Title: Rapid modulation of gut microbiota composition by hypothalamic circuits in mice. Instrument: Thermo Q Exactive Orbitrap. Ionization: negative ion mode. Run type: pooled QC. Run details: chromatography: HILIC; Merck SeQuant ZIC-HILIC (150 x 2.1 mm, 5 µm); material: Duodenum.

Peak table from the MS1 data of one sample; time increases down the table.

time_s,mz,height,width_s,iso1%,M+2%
512,429.2723,2.0e5,29,-,-
512,461.2408,2.0e5,13,-,-
512,239.0776,1.6e5,16,-,-
512,544.3343,1.4e5,9,-,-
512,182.0130,1.2e5,13,-,-
512,571.3464,1.0e5,22,-,-
512,488.2530,9.7e4,22,-,-
512,541.3350,8.9e4,32,-,-
512,193.0363,8.9e4,52,-,-
512,134.0485,7.3e4,61,-,-
512,132.0137,7.1e4,13,-,-
512,117.0571,6.0e4,84,-,-
512,160.0626,5.5e4,9,-,-
512,406.1981,4.7e4,29,-,-
515,358.1986,6.8e5,16,-,-
515,415.2562,5.9e5,13,22,-
515,227.1407,5.7e5,16,-,-
515,407.2063,4.4e5,10,-,-
515,344.1831,3.6e5,16,-,-
515,211.0289,3.5e5,13,-,-
515,415.2198,3.3e5,10,-,-
515,429.2354,2.9e5,16,-,-
515,191.0206,2.6e5,16,-,-
515,172.9589,2.5e5,13,-,-
515,152.9875,2.2e5,13,-,-
515,154.9998,2.2e5,39,-,-
515,454.2670,1.9e5,10,-,-
515,112.0530,1.7e5,13,-,-
515,124.9927,1.5e5,16,-,-
515,197.0133,1.2e5,13,-,-
515,475.2194,1.2e5,9,-,-
515,138.0209,7.9e4,39,-,-
515,497.0754,7.4e4,13,-,-
515,96.0099,7.2e4,48,-,-
515,137.0369,7.1e4,35,-,-
515,159.0311,3.7e4,22,-,-
515,171.0674,3.6e4,29,-,-
515,118.0524,3.5e4,26,-,-
518,235.1091,8.7e5,10,-,-
518,115.0050,8.4e5,45,-,-
518,68.9958,7.3e5,26,-,-
518,322.1540,6.7e5,13,-,-
518,400.1647,5.8e5,10,-,-
518,242.0521,5.0e5,13,-,-
518,145.0154,4.7e5,35,-,-
518,233.0968,4.5e5,16,-,-
518,482.2984,2.5e5,13,-,-
518,135.9722,2.5e5,16,-,-
518,80.9655,2.2e5,13,-,-
518,442.2672,2.2e5,22,-,-
518,354.1261,2.2e5,13,-,-
518,182.9828,2.0e5,29,-,-
518,66.0098,1.7e5,19,-,-
518,187.9426,1.4e5,16,-,-
518,232.9317,1.4e5,10,-,-
518,236.0054,1.3e5,10,-,-
518,327.0938,1.3e5,16,-,-
518,142.9828,1.0e5,26,-,-
518,435.2265,9.4e4,19,-,-
518,528.2379,8.9e4,19,-,-
518,228.9850,8.5e4,16,-,-
518,109.0420,8.5e4,35,-,-
518,168.9821,7.8e4,16,-,-
518,528.3021,7.5e4,13,-,-
518,124.9563,7.4e4,39,-,-
518,165.0315,6.9e4,16,-,-
518,159.0674,6.8e4,22,-,-
518,82.9466,6.7e4,19,-,-
518,166.0156,5.1e4,42,-,-
518,122.0260,5.1e4,39,-,-
518,140.0365,4.9e4,29,-,-
518,84.9437,4.1e4,16,-,-
518,182.9237,3.8e4,39,-,-
521,468.2826,8.4e5,13,29,-
521,229.9977,7.4e5,48,-,-
521,237.1015,6.5e5,13,-,-
521,296.6169,5.4e5,13,-,-
521,391.1988,2.9e5,10,-,-
521,190.9294,1.8e5,26,-,-
521,502.2672,9.2e4,16,-,-
521,398.1525,7.4e4,26,-,-
521,447.2268,7.4e4,19,-,-
521,121.0308,7.2e4,51,-,-
521,137.0256,7.2e4,26,-,-
521,133.0227,6.9e4,36,-,-
521,183.0051,6.7e4,45,-,-
521,158.9921,6.4e4,39,-,-
521,138.0321,5.6e4,29,-,-
525,294.6013,7.6e5,13,19,-
525,352.1647,7.3e5,10,-,-
525,387.2250,7.3e5,23,-,-
525,578.2466,4.7e5,16,34,-
525,496.2732,3.4e5,19,34,-
525,239.0984,2.1e5,16,-,-
525,481.2430,1.6e5,13,-,-
525,289.6169,1.2e5,13,-,-
525,530.3187,9.4e4,16,-,-
525,91.0178,5.5e4,49,-,-
525,824.3815,4.4e4,13,-,-
528,343.1989,4.7e5,13,-,-
